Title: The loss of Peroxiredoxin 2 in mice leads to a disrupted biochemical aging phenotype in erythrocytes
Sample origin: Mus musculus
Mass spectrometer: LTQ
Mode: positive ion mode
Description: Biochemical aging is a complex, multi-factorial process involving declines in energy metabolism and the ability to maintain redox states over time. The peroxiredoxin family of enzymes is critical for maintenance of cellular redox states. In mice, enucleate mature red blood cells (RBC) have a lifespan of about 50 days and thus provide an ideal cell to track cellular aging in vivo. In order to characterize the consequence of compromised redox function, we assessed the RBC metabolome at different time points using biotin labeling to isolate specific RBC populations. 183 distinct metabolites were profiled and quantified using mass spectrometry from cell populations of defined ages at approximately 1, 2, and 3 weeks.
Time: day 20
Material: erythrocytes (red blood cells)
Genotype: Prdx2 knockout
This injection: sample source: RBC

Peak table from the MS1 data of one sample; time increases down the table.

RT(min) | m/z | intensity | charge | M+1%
4.07 | 254.1 | 3.9e4 | - | -
4.07 | 379.1 | 5.7e3 | - | -
4.08 | 410.7 | 2.4e4 | - | -
4.08 | 268.1 | 2.1e4 | - | -
4.08 | 406.4 | 6.2e3 | - | -
4.08 | 445.6 | 5.9e3 | - | -
4.08 | 577.5 | 2.3e4 | - | -
4.08 | 329.2 | 1.8e4 | - | -
4.08 | 478.3 | 1.1e4 | 1 | 38
4.08 | 345.2 | 7.5e3 | - | -
4.08 | 499.2 | 5.9e3 | - | -
4.10 | 407.4 | 1.4e4 | - | -
4.10 | 404.8 | 6.9e3 | - | -
4.10 | 356.1 | 4.7e4 | 1 | 23
4.10 | 433.3 | 6.5e3 | - | -
4.11 | 154.2 | 1.0e4 | - | -
4.11 | 333.1 | 1.0e4 | - | -
4.12 | 599.4 | 1.9e4 | 1 | 21
4.13 | 412.8 | 1.4e4 | - | -
4.13 | 409.5 | 1.2e4 | - | -
4.13 | 292.1 | 1.2e4 | - | -
4.13 | 238.1 | 1.1e4 | - | -
4.13 | 294.1 | 1.0e4 | - | -
4.13 | 275.1 | 7.4e3 | - | -
4.14 | 270.1 | 2.8e4 | - | -
4.15 | 621.4 | 1.3e4 | - | -
4.15 | 375.3 | 8.3e3 | - | -
4.15 | 365.2 | 7.0e3 | - | -
4.15 | 446.0 | 5.8e3 | - | -
4.16 | 317.9 | 6.8e3 | - | -
4.16 | 351.1 | 6.4e3 | - | -
4.17 | 574.4 | 5.7e3 | - | -
4.18 | 194.3 | 5.3e4 | - | -
4.18 | 167.0 | 5.2e4 | - | -
4.18 | 218.1 | 4.3e4 | - | -
4.18 | 226.1 | 2.6e4 | - | -
4.18 | 405.3 | 1.3e4 | - | -
4.18 | 222.3 | 1.2e4 | - | -
4.18 | 643.5 | 8.8e3 | - | -
4.18 | 518.4 | 5.7e3 | - | -
